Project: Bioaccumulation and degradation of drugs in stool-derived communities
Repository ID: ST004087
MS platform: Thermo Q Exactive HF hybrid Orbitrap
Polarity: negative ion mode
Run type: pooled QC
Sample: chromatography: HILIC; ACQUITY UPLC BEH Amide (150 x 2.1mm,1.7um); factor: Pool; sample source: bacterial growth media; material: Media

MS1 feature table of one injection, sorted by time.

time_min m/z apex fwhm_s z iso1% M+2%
2.04 340.224 1.0e6 9 1 19 -
2.04 582.315 2.9e5 2 1 29 -
2.04 112.963 2.5e5 7 - - -
2.04 690.384 2.1e5 2 1 45 -
2.04 450.236 1.6e5 3 - - -
2.04 195.113 1.6e5 3 - - -
2.04 225.052 1.4e5 6 - - -
2.05 230.103 1.0e6 3 1 12 -
2.05 316.167 6.5e5 2 - - -
2.05 887.469 6.1e5 4 1 62 19
2.05 376.224 5.7e5 3 1 33 -
2.05 346.141 3.8e5 3 1 20 -
2.05 212.092 1.9e5 3 - - -
2.05 289.104 1.3e5 3 - - -
2.05 538.361 1.2e5 3 - - -
2.05 247.039 4.2e5 2 - - -
2.05 229.119 3.3e5 3 1 14 -
2.05 399.261 2.3e5 3 - - -
2.06 283.120 1.2e6 2 1 16 -
2.06 329.126 3.0e5 2 - - -
2.06 216.930 2.3e5 6 - - -
2.06 390.167 2.3e5 3 - - -
2.06 344.097 1.8e5 4 - - -
2.07 231.932 9.2e5 23 - - -
2.07 192.077 4.8e5 2 - - -
2.07 266.115 4.3e5 3 1 12 -
2.07 246.848 3.8e5 2 - - -
2.07 235.120 3.8e5 2 - - -
2.07 160.841 1.9e5 3 - - -
2.07 324.791 1.8e5 2 - - -
2.07 496.314 1.5e5 3 - - -
2.07 314.762 1.3e5 2 - - -
2.07 144.909 9.7e5 2 - - -
2.07 80.964 3.0e5 2 - - -
2.07 225.865 2.9e5 2 - - -
2.07 162.838 1.9e5 3 - - -
2.07 523.124 1.9e5 2 - - -
2.07 143.901 1.8e5 2 - - -
2.07 268.032 1.6e5 5 - - -
2.07 96.959 1.5e5 3 - - -
2.07 79.956 1.4e5 3 - - -
2.07 125.024 1.3e5 4 - - -
2.07 146.904 1.3e5 2 - - -
2.07 317.007 1.3e5 10 - - -
2.08 467.080 8.9e5 2 1 18 -
2.08 322.072 6.6e5 3 1 11 -
2.08 165.076 5.4e5 3 - - -
2.08 306.157 3.2e5 2 - - -
2.08 240.099 3.0e5 3 - - -
2.08 211.082 2.7e5 3 - - -
2.08 352.163 2.1e5 3 - - -
2.08 575.204 1.8e5 3 1 25 -
2.08 187.941 1.7e5 22 - - -
2.08 215.086 1.7e5 4 - - -
2.08 313.098 1.4e5 2 - - -
2.08 332.114 1.4e5 2 - - -
2.08 439.140 1.3e5 3 - - -
2.08 327.064 1.2e5 3 - - -
2.09 373.069 1.3e6 3 1 11 -
2.09 267.092 8.2e5 2 1 13 -
2.09 519.159 8.2e5 3 1 26 -
2.09 634.325 6.5e5 3 1 33 12
2.09 295.053 4.1e5 3 1 11 37
2.09 412.209 3.6e5 3 - - -
2.09 143.045 2.7e5 3 - - -
2.09 421.137 2.4e5 2 1 21 -
2.09 358.083 1.6e5 2 - - -
2.09 487.187 1.3e5 3 - - -
2.10 173.056 1.0e6 3 1 7 -
2.10 316.167 9.0e5 2 1 18 -
2.10 144.029 8.8e5 2 - - -
2.10 113.035 5.9e5 3 - - -
2.10 364.201 2.3e5 3 - - -
2.10 537.239 2.0e5 2 - - -
2.10 391.149 2.0e5 3 - - -
2.10 191.001 1.5e5 2 - - -
2.10 328.224 1.2e6 4 1 18 -
2.10 68.995 8.9e5 3 - - -
2.10 509.237 4.0e5 2 - - -
2.10 442.218 3.0e5 3 1 19 -
2.10 404.114 2.2e5 3 - - -
2.10 527.157 2.2e5 2 - - -
2.10 124.040 1.8e5 52 - - -
2.10 145.991 1.5e5 4 - - -
2.10 391.221 1.2e5 3 - - -
2.11 61.987 6.3e5 7 - - -
2.11 375.121 2.0e5 3 - - -
2.11 539.267 1.7e5 2 - - -
2.11 188.035 1.4e5 2 - - -
2.11 125.035 1.3e5 3 - - -
2.12 228.099 1.4e6 3 1 9 -
2.12 441.236 8.3e5 3 1 20 -
2.12 245.114 7.8e5 4 1 12 -
2.12 259.130 6.3e5 5 1 13 -
2.12 153.066 3.2e5 2 - - -
2.12 264.076 2.9e5 3 - - -
2.12 493.188 2.8e5 2 - - -
2.12 100.003 2.5e5 4 - - -
2.12 303.050 2.4e5 2 - - -
2.12 498.258 1.5e5 3 - - -
2.12 501.186 1.3e5 2 - - -
2.12 477.212 1.3e5 3 - - -
2.12 335.061 1.2e5 3 - - -
2.12 405.224 1.3e6 3 1 21 -
2.12 261.055 6.2e5 3 - - -
2.12 234.101 5.9e5 2 - - -
2.12 378.143 4.0e5 3 1 20 24
2.12 334.118 3.9e5 3 - - -
2.12 671.306 2.4e5 3 1 42 -
2.12 281.126 2.0e5 2 - - -
2.12 454.232 1.7e5 3 - - -
2.12 385.246 1.4e5 3 - - -
2.12 692.400 1.2e5 2 - - -
2.13 625.336 1.3e6 3 1 34 8
2.13 326.209 1.2e6 5 1 20 -
2.13 139.984 9.9e5 2 - - -
2.13 358.181 3.1e5 7 - - -
2.13 203.067 2.7e5 6 - - -
2.13 412.134 2.1e5 4 - - -
2.13 112.964 2.0e5 6 - - -
2.13 361.137 2.0e5 3 - - -
2.13 429.218 1.9e5 3 - - -
2.13 392.220 1.6e5 4 - - -
2.13 348.193 1.6e5 3 - - -
2.14 314.184 1.1e6 2 1 11 -
2.14 342.167 7.8e5 3 1 14 -
2.14 219.008 4.8e5 3 - - -
2.14 322.131 3.1e5 2 1 27 -
2.14 113.007 2.3e5 5 - - -
2.14 128.959 1.6e5 14 - - -
2.15 295.112 7.0e5 3 1 17 -
2.15 526.234 3.3e5 2 - - -
2.15 264.088 2.7e5 4 - - -
2.15 317.136 1.6e5 3 - - -
2.15 362.209 1.4e5 2 - - -
2.15 226.978 1.3e5 8 - - -
2.15 214.072 2.5e5 8 - - -
2.15 195.114 1.9e5 2 - - -
2.15 678.384 1.2e5 3 - - -
2.16 344.146 6.5e5 2 1 17 -
2.16 302.151 5.2e5 2 - - -
2.16 424.184 4.2e5 2 - - -
2.16 333.029 2.5e5 2 - - -
2.16 536.263 2.3e5 2 - - -
2.16 367.163 2.1e5 2 - - -
2.16 280.083 1.5e5 2 - - -
2.16 309.121 1.2e5 3 - - -
2.17 68.995 7.8e5 3 - - -
2.17 296.100 6.9e5 2 - - -
2.17 197.012 6.2e5 5 - - -
2.17 233.040 5.6e5 2 - - -
2.17 233.109 4.4e5 3 - - -
2.17 428.202 2.8e5 2 - - -
2.17 477.272 2.4e5 2 - - -
2.17 246.098 2.2e5 5 - - -
2.17 439.209 2.0e5 3 - - -
2.17 552.268 1.9e5 2 - - -
2.17 603.265 1.8e5 2 - - -
2.17 383.194 1.5e5 7 - - -
2.17 503.193 1.4e5 2 - - -
2.17 197.056 1.3e5 4 - - -
2.17 437.277 8.1e5 6 1 29 -
2.17 116.071 6.7e5 15 - - -
2.17 151.061 5.4e5 3 - - -
2.17 360.195 5.0e5 3 1 19 -
2.17 265.054 3.5e5 2 - - -
2.17 522.330 2.0e5 3 - - -
2.17 579.352 2.0e5 2 - - -
2.17 343.149 1.3e5 2 - - -
2.17 655.383 1.2e5 2 - - -
2.18 197.066 4.0e5 3 - - -
2.18 219.088 2.5e5 2 - - -
2.18 396.172 2.2e5 3 - - -
2.19 215.868 5.6e5 1 - - -
2.19 181.837 5.3e5 1 - - -
2.19 179.840 4.8e5 1 - - -
2.19 256.822 3.9e5 3 - - -
2.19 197.857 3.8e5 5 - - -
2.19 412.173 2.9e5 4 - - -
2.19 209.833 5.6e5 2 - - -
2.19 253.827 5.0e5 2 - - -
2.19 219.845 5.0e5 2 - - -
2.19 258.819 3.7e5 2 - - -
2.19 125.872 3.4e5 3 - - -
2.19 261.813 2.7e5 2 - - -
2.19 221.842 2.7e5 2 - - -
2.19 200.805 2.5e5 4 - - -
2.19 205.073 2.5e5 2 - - -
2.19 257.151 2.0e5 2 - - -
2.19 250.039 1.7e5 2 - - -
2.19 419.170 1.6e5 2 - - -
2.19 163.897 1.5e5 3 - - -
2.20 376.152 1.2e6 2 1 24 -
2.20 350.185 1.1e6 4 1 14 35
2.20 180.066 9.1e5 3 - - -
2.20 227.049 9.0e5 2 - - -
2.20 259.049 8.5e5 2 - - -
2.20 92.927 8.1e5 5 - - -
2.20 94.924 6.3e5 5 - - -
2.20 324.157 4.4e5 6 - - -
2.20 344.219 4.2e5 3 - - -
2.20 426.236 4.1e5 2 - - -
2.20 98.798 4.0e5 2 - - -
2.20 221.903 3.8e5 3 - - -
2.20 292.096 3.3e5 2 - - -
2.20 98.800 3.2e5 2 - - -
2.20 133.015 2.7e5 3 - - -
2.20 353.147 2.6e5 3 - - -
2.20 293.091 2.6e5 3 - - -
2.20 230.067 2.5e5 3 - - -
2.20 192.033 2.5e5 3 - - -
2.20 228.088 2.4e5 4 - - -
2.20 397.246 2.3e5 5 - - -
2.20 261.046 2.2e5 2 - - -
2.20 201.088 2.0e5 4 - - -
2.20 315.156 2.0e5 5 - - -
2.20 382.193 1.9e5 2 - - -
2.20 302.066 1.9e5 2 - - -
2.20 151.039 1.8e5 3 - - -
2.20 333.131 1.7e5 2 - - -
2.20 386.193 1.6e5 2 - - -
2.20 401.204 1.5e5 3 - - -
2.20 394.158 1.4e5 2 - - -
2.20 176.836 1.3e5 3 - - -
2.21 402.118 1.4e6 2 - - -
2.21 256.119 1.4e6 3 - - -
2.21 356.129 1.2e6 3 1 22 -
2.21 302.151 1.1e6 2 1 29 -
2.21 392.106 9.7e5 3 - - -
2.21 127.025 8.9e5 2 - - -
2.21 463.197 7.6e5 2 - - -
2.21 338.139 6.8e5 2 - - -
2.21 592.292 6.7e5 2 1 37 37
2.21 380.196 6.5e5 2 - - -
2.21 177.040 6.4e5 5 - - -
2.21 230.115 6.2e5 3 - - -
2.21 266.091 5.8e5 3 - - -
2.21 545.283 5.7e5 3 - - -
2.21 159.845 5.3e5 4 - - -
2.21 166.017 4.5e5 3 - - -
2.21 360.133 4.5e5 2 - - -
2.21 174.839 4.4e5 3 - - -
2.21 272.125 4.3e5 3 - - -
2.21 394.102 4.2e5 2 - - -
2.21 116.017 4.0e5 2 - - -
2.21 132.946 3.9e5 4 - - -
2.21 254.016 3.9e5 2 - - -
2.21 376.113 3.5e5 2 - - -
2.21 196.811 3.5e5 3 - - -
2.21 185.165 3.4e5 4 - - -
2.21 473.254 3.3e5 3 - - -
2.21 259.130 3.3e5 3 - - -
2.21 234.044 3.2e5 3 - - -
2.21 164.796 3.2e5 2 - - -
2.21 172.842 3.0e5 3 - - -
2.21 505.194 2.8e5 3 - - -
2.21 301.069 2.7e5 2 - - -
2.21 602.332 2.6e5 3 - - -
2.21 262.072 2.5e5 2 - - -
2.21 469.231 2.4e5 3 - - -
2.21 465.194 2.3e5 3 - - -
2.21 348.193 2.2e5 3 - - -
2.21 491.215 2.2e5 2 - - -
2.21 256.059 2.2e5 3 - - -
2.21 185.031 2.1e5 2 - - -
2.21 301.141 2.1e5 3 - - -
2.21 308.102 2.1e5 2 - - -
2.21 215.140 2.1e5 1 - - -
2.21 320.125 2.0e5 3 - - -
2.21 407.206 1.8e5 3 - - -
2.21 551.284 1.7e5 3 - - -
2.21 269.037 1.7e5 3 - - -
2.21 368.048 1.7e5 3 - - -
2.21 66.284 1.6e5 3 - - -
2.21 164.876 1.5e5 3 - - -
2.21 246.044 1.3e5 3 - - -
2.21 199.752 1.2e5 5 - - -
2.21 177.913 1.2e5 2 - - -
2.22 96.969 1.3e6 4 - - -
2.22 155.865 1.0e6 4 - - -
2.22 210.931 9.8e5 3 - - -
2.22 82.971 8.7e5 2 - - -
2.22 427.220 8.0e5 3 - - -
2.22 338.128 5.8e5 2 - - -
2.22 482.299 4.5e5 2 - - -
2.22 183.015 4.1e5 3 - - -
2.22 227.033 3.5e5 3 - - -
2.22 407.114 3.4e5 2 - - -
2.22 164.873 3.0e5 5 - - -
2.22 651.326 2.6e5 3 - - -
2.22 255.035 2.6e5 1 - - -
2.22 285.076 2.1e5 3 - - -
2.22 285.146 2.0e5 2 - - -
2.22 203.799 1.9e5 4 - - -
2.22 310.118 1.8e5 3 - - -
2.22 322.111 1.7e5 2 - - -
2.22 174.040 1.7e5 5 - - -
2.22 374.140 1.6e5 3 - - -
2.22 83.530 1.5e5 3 - - -
2.22 83.529 1.5e5 3 - - -
2.22 266.129 1.4e5 3 - - -
2.22 320.135 1.4e5 3 - - -
2.22 137.071 1.2e5 2 - - -
2.22 66.283 1.2e5 3 - - -
2.22 475.254 1.2e5 5 - - -
2.22 564.260 1.1e6 3 1 30 28
2.22 89.024 9.9e5 5 - - -
2.22 687.421 5.9e5 3 1 44 -
2.22 343.171 5.6e5 2 - - -
2.22 230.153 3.6e5 4 - - -
2.22 174.946 2.4e5 3 - - -
2.22 274.141 2.3e5 3 - - -
2.22 197.758 2.2e5 3 - - -
2.22 193.979 2.0e5 3 - - -
2.22 132.899 1.8e5 3 - - -
2.22 197.861 1.6e5 4 - - -
2.22 156.865 1.4e5 3 - - -
2.23 336.170 1.2e6 5 1 21 32
2.23 136.891 7.5e5 4 - - -
2.23 70.945 5.7e5 3 - - -
2.23 417.218 4.7e5 3 1 25 -
2.23 453.195 4.0e5 5 - - -
2.23 142.972 3.9e5 3 - - -
2.23 72.942 3.9e5 3 - - -
2.23 135.894 3.4e5 4 - - -
2.23 87.972 3.0e5 3 - - -
2.23 328.113 2.4e5 2 - - -
2.23 252.942 2.0e5 2 - - -
2.23 89.969 2.0e5 2 - - -
2.23 198.954 1.7e5 2 - - -
2.23 270.146 1.4e5 3 - - -
2.23 197.973 1.4e5 2 - - -
2.23 123.949 1.3e5 2 - - -
2.23 300.076 1.3e5 3 - - -
2.24 82.971 1.0e6 2 - - -
2.24 290.139 5.9e5 2 - - -
2.24 140.975 4.1e5 3 - - -
2.24 326.115 4.1e5 3 - - -
2.24 372.144 3.5e5 4 - - -
2.24 154.868 2.3e5 4 - - -
2.24 264.099 1.6e5 3 - - -
2.24 330.919 1.3e5 2 - - -
2.24 327.135 4.8e5 2 - - -
2.24 158.045 4.3e5 3 - - -
2.24 236.929 3.0e5 3 - - -
2.24 370.099 2.2e5 2 - - -
2.24 363.112 2.1e5 2 - - -
2.24 139.998 1.3e5 3 - - -
2.25 329.127 1.2e6 2 1 19 32
2.25 200.067 8.5e5 2 - - -
2.25 227.069 6.8e5 2 - - -
2.25 238.041 6.6e5 2 - - -
2.25 221.024 6.4e5 2 - - -
2.25 332.126 6.1e5 2 - - -
2.25 368.102 6.1e5 3 - - -
2.25 170.057 6.0e5 2 - - -
2.25 215.082 4.1e5 1 - - -
2.25 279.099 3.9e5 2 - - -
2.25 157.862 2.5e5 5 - - -
2.25 172.957 1.6e5 3 - - -
2.25 195.862 1.5e5 2 - - -
2.25 193.091 1.4e5 2 - - -
2.25 581.225 1.4e5 2 - - -
2.25 231.045 1.2e5 5 - - -
2.26 182.031 1.3e6 5 - - -
2.26 193.815 9.7e5 2 - - -
2.26 299.102 9.5e5 2 - - -
2.26 328.094 9.1e5 2 - - -
2.26 162.875 7.2e5 2 - - -
2.26 488.262 6.8e5 2 - - -
2.26 334.178 6.4e5 2 - - -
2.26 527.192 5.4e5 2 - - -
2.26 247.049 5.3e5 2 - - -
2.26 373.177 5.2e5 2 - - -
2.26 370.154 5.2e5 2 - - -
2.26 362.185 5.0e5 2 - - -
2.26 165.836 4.6e5 5 - - -
2.26 300.156 4.5e5 2 - - -
2.26 423.181 4.5e5 2 - - -
2.26 231.098 4.4e5 4 - - -
2.26 290.104 4.4e5 2 - - -
2.26 221.033 4.4e5 2 - - -
2.26 330.167 4.1e5 2 - - -
2.26 462.246 3.9e5 2 - - -
2.26 160.835 3.7e5 5 - - -
2.26 152.002 3.7e5 2 - - -
2.26 228.037 3.7e5 4 - - -
2.26 254.067 3.6e5 2 - - -
2.26 449.181 3.6e5 2 - - -
2.26 257.115 3.6e5 2 - - -
2.26 483.247 3.5e5 2 - - -
2.26 319.094 3.5e5 2 - - -
2.26 239.044 3.3e5 2 - - -
2.26 164.798 3.2e5 3 - - -
2.26 316.152 3.2e5 5 - - -
2.26 425.193 3.2e5 4 - - -
2.26 289.141 2.8e5 2 - - -
2.26 183.082 2.6e5 6 - - -
2.26 459.158 2.5e5 2 - - -
2.26 247.076 2.5e5 2 - - -
